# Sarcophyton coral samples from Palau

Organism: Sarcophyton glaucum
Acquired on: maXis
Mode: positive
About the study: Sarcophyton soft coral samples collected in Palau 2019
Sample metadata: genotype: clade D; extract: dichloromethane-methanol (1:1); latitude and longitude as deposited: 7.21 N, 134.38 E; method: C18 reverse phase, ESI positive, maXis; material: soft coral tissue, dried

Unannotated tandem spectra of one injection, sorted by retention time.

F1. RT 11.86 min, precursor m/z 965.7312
965.7324=1000
310.2683=20
963.7653=20
226.9341=13
309.2611=13
962.7294=12

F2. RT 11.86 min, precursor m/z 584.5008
584.5007=1000
328.2490=131
173.1090=127
147.0901=120
286.2369=116
93.0359=113
201.1431=91
269.2087=90
135.0888=80
542.4926=78
161.1062=73
121.0724=72
187.1246=62
329.2562=56

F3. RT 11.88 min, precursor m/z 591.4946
591.4944=1000
335.2439=539
588.5512=161
336.2491=151
589.5502=66
589.4302=42
310.3012=26
337.2538=23
90.9417=20

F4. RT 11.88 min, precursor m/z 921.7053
921.7062=1000
627.2186=17
919.6182=16
917.6860=15
919.6693=12
919.7390=11
918.6780=11
919.1793=9
475.3411=8
309.2669=8
917.7438=8
626.1784=8
310.2762=7
855.6429=7

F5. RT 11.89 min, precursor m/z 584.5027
584.5018=1000
269.2090=172
328.2539=135
107.0547=110
542.4866=105
147.0910=103
282.2649=101
135.0889=99
93.0363=90
133.0730=84
582.4792=81
159.0937=70
201.1428=68
119.0555=67

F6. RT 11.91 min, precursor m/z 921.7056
921.7065=1000
309.2703=23
918.6809=17
625.2156=14
919.6991=12
310.2730=7
917.7181=7
918.5775=7
643.2335=6
158.9414=6
851.6740=5
627.2263=5
648.2509=5

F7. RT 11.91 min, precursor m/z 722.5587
722.5580=1000
104.0750=226
132.0740=93
685.4310=44
178.0816=23
491.3842=21
665.4731=20
719.5611=20
720.5663=20
591.4887=19
720.6146=18
720.4847=17
357.1927=17
357.1557=17

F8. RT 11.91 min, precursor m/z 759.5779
759.5778=1000
647.4533=118
757.5743=110
757.6512=61
648.4531=44
535.3178=41
409.3726=40
311.2610=40
135.0906=40
161.1056=38
83.0504=35
255.1918=32
97.0687=31
756.6113=28

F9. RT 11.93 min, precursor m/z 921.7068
921.7064=1000
309.2675=22
310.2683=19
643.2407=17
625.2153=16
918.6707=14
626.2274=13
919.6743=12
627.2283=12
645.2377=12
349.1936=8
904.5275=8
918.7598=8
644.2256=8

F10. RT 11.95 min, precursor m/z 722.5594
722.5596=1000
104.0752=246
685.4343=86
132.0727=58
591.4982=43
178.0881=39
719.5807=32
720.5440=25
226.9306=24
466.3153=24
686.4341=22
720.6035=21
105.0843=19
201.1526=17

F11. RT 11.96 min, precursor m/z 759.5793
759.5786=1000
647.4523=125
648.4533=48
535.3249=38
757.5822=29
83.0503=19
757.6408=19
255.1953=18
97.0687=18
649.4545=15
161.1112=14
756.5995=14
409.3755=12
147.0887=10

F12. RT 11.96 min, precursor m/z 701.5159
293.1224=1000
701.5146=995
294.1261=105
321.1582=39

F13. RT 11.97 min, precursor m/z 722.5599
722.5575=1000
104.0748=206
132.0741=84
685.4420=80
719.5771=55
105.0783=32
686.4427=27
339.1812=26
594.4898=25
720.5585=25
184.0505=22
719.4811=21
381.3398=21
407.2249=19

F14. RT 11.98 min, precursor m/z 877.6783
877.6792=1000
875.6669=18
595.2507=13
874.6653=12
875.6091=12
874.6176=11
226.9333=10
310.2704=10
874.5521=10
224.1815=9
564.4479=9
812.4543=8
147.0943=8
596.2556=8

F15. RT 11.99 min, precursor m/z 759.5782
759.5781=1000
647.4510=128
648.4565=63
535.3237=54
757.5710=28
149.1070=14
536.3251=13
97.0702=12
649.4630=12
311.2596=12
255.1935=10
593.4872=10
349.2624=10
147.0927=9

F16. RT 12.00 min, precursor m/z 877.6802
877.6802=1000
811.4700=16
875.6639=10
874.6340=10
551.7295=9
128.1135=7
874.6016=7
226.9372=7
874.6925=7
309.2684=6

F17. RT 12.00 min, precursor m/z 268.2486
226.2340=1000
186.1982=773
268.2453=226
184.1863=201
85.0691=164
142.1332=135
227.2379=119
69.0320=114
81.0349=107
224.2234=98
225.2327=93
167.1369=86

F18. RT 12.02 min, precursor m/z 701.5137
293.1231=1000
701.5129=729
294.1257=167

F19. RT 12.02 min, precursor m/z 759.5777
759.5766=1000
647.4489=120
648.4517=47
593.4872=39
757.5768=36
535.3219=21
409.3795=20
536.3265=17
184.0534=16
161.1067=15
109.0696=13
97.0674=12
594.4918=12
756.5598=11

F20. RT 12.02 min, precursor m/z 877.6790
877.6796=1000
811.4662=17
812.4701=15
875.6508=13
874.5770=10
207.9787=9
310.2686=8
874.7084=7
763.5234=6
564.4529=6
678.6403=6
215.0866=6
436.2676=5
593.4866=5

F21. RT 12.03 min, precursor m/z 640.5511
640.5520=1000
297.1942=249
84.9937=154
638.5385=96
298.1963=58
195.1526=55
177.1415=37
295.1754=37
144.0757=35
178.1457=34
285.2650=32
99.0108=23
356.2665=17
325.2296=16

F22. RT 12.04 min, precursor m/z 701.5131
293.1223=1000
701.5132=902
294.1259=158

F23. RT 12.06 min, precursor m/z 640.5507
640.5511=1000
297.1934=198
84.9933=122
638.5362=68
144.0751=62
195.1548=61
177.1408=44
298.1949=43
267.2520=36
111.0880=25
356.2666=19
295.1754=18
213.1626=18
83.0516=17

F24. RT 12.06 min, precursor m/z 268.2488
226.2347=1000
186.1998=491
268.2489=289
114.1008=186
185.1123=138
128.1161=132
184.1850=113
83.0510=102
147.0901=102
100.0817=89
230.1247=84
224.2180=82
134.0768=78
91.0214=74

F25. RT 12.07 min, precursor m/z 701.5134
293.1226=1000
701.5132=909
294.1261=153

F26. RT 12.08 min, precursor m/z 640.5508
640.5500=1000
297.1930=288
84.9923=123
638.5358=88
177.1405=51
195.1519=43
298.1920=42
111.0856=42
285.2626=40
144.0755=35
356.2683=32
267.2558=28
99.0117=27
97.0662=19

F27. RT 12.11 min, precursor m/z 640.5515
640.5512=1000
297.1930=199
84.9933=121
638.5404=61
195.1523=48
177.1406=45
298.1931=42
520.5065=35
285.2653=32
502.4907=32
144.0732=26
356.2676=23
171.0416=18
153.1360=18

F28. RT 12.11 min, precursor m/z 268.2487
226.2351=1000
186.1992=671
268.2497=308
227.2370=204
128.1156=110
145.0728=90
97.0689=86
114.0980=82
81.0348=79
83.0497=76
72.0411=73
95.0511=72
173.1119=63
102.0939=62

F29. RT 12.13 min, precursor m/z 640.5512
640.5528=1000
297.1937=187
84.9931=143
520.5066=127
502.4940=116
264.2533=71
195.1534=65
500.4751=56
518.4911=55
638.5400=49
177.1411=48
280.2498=47
298.1964=45
144.0748=42

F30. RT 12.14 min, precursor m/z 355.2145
355.2148=1000
90.9420=163
353.1747=67
353.3582=56
230.1224=52

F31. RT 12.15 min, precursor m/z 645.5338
520.5057=1000
502.4954=980
264.2534=756
521.5090=427
503.4974=388
280.2495=339
265.2561=178
518.4915=136
500.4802=126
262.2377=96
642.5547=69
522.5131=63
281.2522=58
504.5004=54

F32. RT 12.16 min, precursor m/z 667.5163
667.5153=1000
147.9873=913
560.4998=720
542.4879=698
561.5021=279
543.4922=257
129.9754=195
558.4867=113
540.4700=95
665.4995=94
541.4790=50
562.5110=45
101.9391=38
226.9341=36

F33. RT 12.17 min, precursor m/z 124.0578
124.0573=1000
83.0253=370
107.0300=120
121.0575=46
122.0657=45
103.0192=42
108.0251=39

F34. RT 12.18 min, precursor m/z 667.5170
667.5150=1000
147.9873=981
560.4997=764
542.4877=706
561.5032=339
543.4926=293
129.9740=185
558.4839=146
665.5023=121
540.4724=96
544.4952=58
226.9341=56
562.5032=56
559.4905=49

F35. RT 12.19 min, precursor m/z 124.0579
124.0580=1000
83.0253=302
107.0282=86
122.0675=41
84.0280=37
65.9946=32
106.0316=29
108.0339=23
110.0546=23
121.0463=20
120.0473=17
62.8894=15
58.0849=14

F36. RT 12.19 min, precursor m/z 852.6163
667.6036=1000
668.6078=443
226.9337=235
184.0515=171
669.6112=132
310.9153=80
665.5892=79
428.3105=77
99.0837=67
430.9077=66
378.9075=61
447.8978=57
689.5045=55
85.0657=55

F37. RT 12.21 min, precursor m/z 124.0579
124.0573=1000
83.0247=235
107.0287=159
121.0574=49

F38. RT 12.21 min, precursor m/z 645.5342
520.5058=1000
502.4948=978
264.2534=788
521.5093=405
503.4988=391
280.2492=325
518.4912=198
265.2559=170
500.4786=165
262.2380=114
522.5133=81
519.4926=71
501.4824=71
504.5019=66

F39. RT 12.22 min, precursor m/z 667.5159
147.9874=1000
667.5158=887
560.5014=811
542.4885=797
561.5020=343
543.4927=314
129.9740=176
558.4839=157
665.5016=157
540.4742=144
559.4866=64
562.5031=64
541.4781=63
544.4914=44

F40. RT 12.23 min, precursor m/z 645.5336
502.4948=1000
520.5063=895
264.2530=787
280.2490=386
503.4984=368
521.5088=348
500.4801=205
518.4894=177
265.2570=142
262.2375=132
501.4831=87
281.2531=81
522.5117=71
519.4958=65

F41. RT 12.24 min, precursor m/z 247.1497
124.0579=1000
148.0601=247
107.0301=126
165.0890=70
83.0255=52
125.0608=51
149.0626=38

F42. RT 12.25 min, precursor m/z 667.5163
147.9869=1000
667.5162=774
542.4878=610
560.5005=593
561.5057=368
129.9749=294
543.4887=281
622.0284=176
540.4727=151
665.4988=148
558.4856=139
623.0356=75
101.9378=63
413.3275=58

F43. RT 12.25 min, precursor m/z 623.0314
623.0322=1000
540.0033=904
477.9844=307
558.0161=291
393.9626=168
455.9820=160
475.9900=155
413.9707=134
415.9672=107
541.0090=102
331.9414=74
478.9862=61
351.9508=57
353.9461=55

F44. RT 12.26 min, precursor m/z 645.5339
520.5056=1000
502.4943=919
264.2531=796
503.4980=374
521.5086=373
280.2495=340
518.4902=271
500.4797=239
262.2377=182
265.2562=155
281.2526=86
504.4999=78
519.4951=69
522.5138=68

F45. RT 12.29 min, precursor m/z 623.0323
623.0317=1000
540.0046=862
477.9850=358
558.0157=285
393.9627=186
475.9906=162
455.9814=135
413.9699=123
415.9664=118
541.0054=82
331.9414=81
457.9784=73
351.9503=72
289.9290=56

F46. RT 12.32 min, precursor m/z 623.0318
623.0320=1000
540.0038=777
477.9850=277
558.0142=247
475.9898=180
393.9618=151
455.9811=148
415.9666=102
541.0052=93
331.9421=91
413.9698=91
457.9783=57
353.9444=57
351.9504=53

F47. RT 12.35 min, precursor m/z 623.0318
623.0316=1000
540.0035=757
477.9856=277
558.0156=245
393.9623=144
475.9890=142
455.9821=125
415.9644=105
541.0063=95
413.9709=85
331.9422=72
351.9499=66
289.9294=39
457.9779=37

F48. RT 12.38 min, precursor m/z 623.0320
623.0319=1000
540.0039=820
477.9864=286
558.0144=281
475.9894=194
393.9633=174
455.9835=145
415.9666=119
413.9707=105
331.9431=97
541.0065=86
351.9502=61
289.9280=48
457.9763=48

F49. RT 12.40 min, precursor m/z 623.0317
623.0319=1000
540.0042=903
477.9847=341
558.0135=234
475.9879=176
393.9631=169
455.9821=156
413.9700=124
415.9667=113
541.0066=105
331.9433=90
289.9303=57
457.9779=56
351.9493=52

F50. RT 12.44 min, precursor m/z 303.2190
163.0878=1000
175.0882=887
121.0712=874
133.0740=838
145.0749=736
105.0380=669
107.0535=666
147.0902=641
159.0919=608
161.0706=583
119.0560=575
131.0583=495
285.2061=473
95.0160=472
